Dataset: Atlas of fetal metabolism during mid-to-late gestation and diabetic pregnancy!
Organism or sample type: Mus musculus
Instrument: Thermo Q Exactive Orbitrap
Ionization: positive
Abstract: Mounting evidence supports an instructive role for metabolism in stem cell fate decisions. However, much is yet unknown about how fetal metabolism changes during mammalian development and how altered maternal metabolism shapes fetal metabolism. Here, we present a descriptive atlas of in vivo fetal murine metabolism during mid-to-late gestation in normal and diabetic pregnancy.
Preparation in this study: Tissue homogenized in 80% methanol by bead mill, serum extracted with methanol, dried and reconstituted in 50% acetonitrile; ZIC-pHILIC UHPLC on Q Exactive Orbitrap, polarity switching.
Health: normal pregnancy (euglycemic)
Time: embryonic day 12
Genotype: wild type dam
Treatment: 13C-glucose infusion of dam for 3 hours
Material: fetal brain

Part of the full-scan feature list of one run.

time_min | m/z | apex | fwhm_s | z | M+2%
24.97 | 193.158 | 4.3e3 | 125 | - | -
24.97 | 117.091 | 4.1e3 | 137 | - | -
24.97 | 212.068 | 4.0e3 | 29 | - | -
24.97 | 212.163 | 3.8e3 | 29 | - | -
25.03 | 212.114 | 1.1e4 | 47 | - | -
25.03 | 199.132 | 5.0e3 | 176 | - | -
25.03 | 218.109 | 4.7e3 | 158 | - | -
25.03 | 195.137 | 4.5e3 | 137 | - | -
25.03 | 208.162 | 4.2e3 | 72 | - | -
25.03 | 241.178 | 4.2e3 | 61 | - | -
25.03 | 264.252 | 4.1e3 | 39 | - | -
25.09 | 201.148 | 4.6e3 | 165 | - | -
25.15 | 159.149 | 7.5e3 | 238 | - | -
25.15 | 206.088 | 4.2e3 | 39 | - | -
25.21 | 327.076 | 7.1e3 | 50 | - | -
25.27 | 215.157 | 5.0e3 | 165 | - | -
25.27 | 241.143 | 4.7e3 | 144 | - | -
25.27 | 111.117 | 4.1e3 | 21 | - | -
25.27 | 194.128 | 4.0e3 | 90 | - | -
25.33 | 226.121 | 5.4e3 | 29 | - | -
25.33 | 309.179 | 4.7e3 | 146 | - | -
25.33 | 180.112 | 4.1e3 | 61 | - | -
25.39 | 230.247 | 5.7e4 | 43 | 1 | -
25.39 | 267.170 | 4.5e3 | 36 | - | -
25.39 | 238.199 | 4.1e3 | 36 | - | -
25.39 | 166.143 | 3.8e3 | 54 | - | -
25.45 | 409.242 | 6.3e3 | 161 | - | -
25.45 | 185.128 | 4.2e3 | 54 | - | -
25.51 | 298.273 | 5.3e3 | 64 | - | -
25.51 | 161.117 | 3.8e3 | 25 | - | -
25.57 | 341.216 | 5.7e3 | 107 | - | -
25.57 | 167.081 | 4.2e3 | 108 | - | -
25.57 | 129.065 | 4.1e3 | 21 | - | -
25.63 | 171.121 | 8.4e3 | 53 | - | -
25.63 | 240.135 | 4.2e3 | 39 | - | -
25.69 | 212.177 | 2.1e4 | 93 | - | -
25.69 | 304.298 | 1.6e4 | 50 | - | -
25.69 | 171.102 | 6.5e3 | 78 | - | -
25.69 | 224.090 | 4.8e3 | 168 | - | -
25.69 | 137.024 | 3.9e3 | 74 | - | -
25.75 | 194.153 | 1.0e4 | 60 | - | -
25.75 | 171.105 | 6.9e3 | 193 | - | -
25.75 | 171.105 | 6.9e3 | 176 | - | -
25.75 | 319.165 | 5.6e3 | 136 | - | -
25.75 | 148.096 | 4.0e3 | 39 | - | -
25.75 | 245.210 | 4.0e3 | 18 | - | -
25.80 | 138.091 | 5.0e3 | 75 | - | -
25.80 | 199.096 | 4.6e3 | 172 | - | -
25.87 | 213.094 | 1.8e4 | 75 | - | -
25.87 | 251.199 | 5.1e3 | 203 | - | -
25.87 | 383.202 | 4.6e3 | 53 | - | -
25.87 | 268.153 | 4.3e3 | 139 | - | -
25.92 | 202.216 | 2.5e4 | 39 | - | -
25.92 | 228.267 | 8.1e3 | 110 | - | -
25.98 | 490.977 | 6.1e3 | 39 | - | -
25.98 | 408.366 | 5.7e3 | 245 | - | -
25.98 | 260.148 | 5.0e3 | 71 | - | -
25.98 | 230.130 | 5.0e3 | 29 | - | -
26.04 | 410.182 | 4.9e3 | 71 | - | -
26.10 | 141.065 | 3.9e3 | 21 | - | -
26.22 | 212.012 | 2.5e4 | 56 | - | -
26.22 | 212.138 | 6.3e3 | 28 | - | -
26.22 | 171.053 | 5.6e3 | 49 | - | -
26.22 | 299.158 | 4.2e3 | 25 | - | -
26.22 | 153.050 | 4.2e3 | 35 | - | -
26.22 | 211.066 | 3.8e3 | 24 | - | -
26.27 | 212.059 | 3.0e4 | 56 | - | -
26.27 | 171.088 | 1.0e4 | 159 | - | -
26.33 | 130.065 | 4.6e3 | 144 | - | -
26.33 | 344.033 | 4.2e3 | 39 | - | -
26.39 | 212.126 | 3.8e4 | 25 | - | -
26.39 | 327.076 | 6.9e3 | 67 | - | -
26.39 | 187.224 | 4.9e3 | 116 | - | -
26.39 | 123.116 | 4.6e3 | 21 | - | -
26.45 | 200.236 | 8.5e3 | 109 | - | -
26.45 | 536.162 | 4.7e3 | 63 | - | -
26.45 | 177.085 | 4.6e3 | 91 | - | -
26.45 | 89.071 | 4.2e3 | 89 | - | -
26.51 | 212.052 | 1.0e4 | 77 | - | -
26.51 | 212.135 | 7.8e3 | 21 | - | -
26.51 | 383.202 | 4.4e3 | 31 | - | -
26.57 | 254.149 | 4.8e3 | 88 | - | -
26.63 | 196.016 | 2.3e4 | 70 | - | -
26.63 | 226.121 | 5.1e3 | 56 | - | -
26.63 | 452.392 | 4.6e3 | 110 | - | -
26.63 | 111.117 | 4.5e3 | 70 | - | -
26.63 | 157.133 | 4.4e3 | 84 | - | -
26.63 | 174.185 | 4.3e3 | 28 | - | -
26.68 | 213.195 | 5.4e3 | 49 | - | -
26.68 | 166.143 | 4.6e3 | 38 | - | -
26.68 | 241.179 | 4.4e3 | 28 | - | -
26.74 | 158.190 | 4.1e4 | 73 | - | -
26.74 | 91.054 | 7.1e3 | 24 | - | -
26.80 | 171.120 | 7.8e3 | 24 | - | -
26.80 | 214.216 | 7.0e3 | 42 | - | -
26.86 | 211.096 | 5.0e3 | 42 | - | -
26.92 | 186.221 | 3.7e4 | 213 | - | -
26.92 | 215.157 | 4.7e3 | 59 | - | -
26.92 | 82.053 | 4.6e3 | 38 | - | -
26.97 | 212.178 | 1.6e4 | 21 | - | -
26.97 | 174.148 | 5.1e3 | 56 | - | -
26.97 | 211.066 | 4.3e3 | 66 | - | -
27.03 | 154.990 | 5.8e4 | 31 | - | -
27.03 | 113.964 | 1.8e4 | 14 | - | -
27.03 | 156.990 | 7.6e3 | 227 | - | -
27.03 | 361.173 | 3.9e3 | 17 | - | -
27.09 | 234.037 | 4.3e3 | 38 | - | -
27.09 | 112.050 | 3.9e3 | 17 | - | -
27.15 | 212.137 | 7.8e3 | 45 | - | -
27.20 | 212.064 | 1.3e4 | 24 | - | -
27.20 | 212.074 | 1.2e4 | 35 | - | -
27.20 | 200.172 | 4.6e3 | 38 | - | -
27.26 | 212.077 | 8.8e3 | 91 | - | -
27.26 | 171.120 | 7.8e3 | 14 | - | -
27.26 | 141.065 | 4.0e3 | 24 | - | -
27.32 | 194.153 | 8.8e3 | 49 | - | -
27.32 | 89.071 | 4.6e3 | 21 | - | -
27.38 | 171.172 | 4.6e3 | 21 | - | -
27.38 | 306.298 | 4.5e3 | 32 | - | -
27.55 | 173.128 | 4.2e3 | 28 | - | -
27.67 | 251.199 | 4.1e3 | 42 | - | -
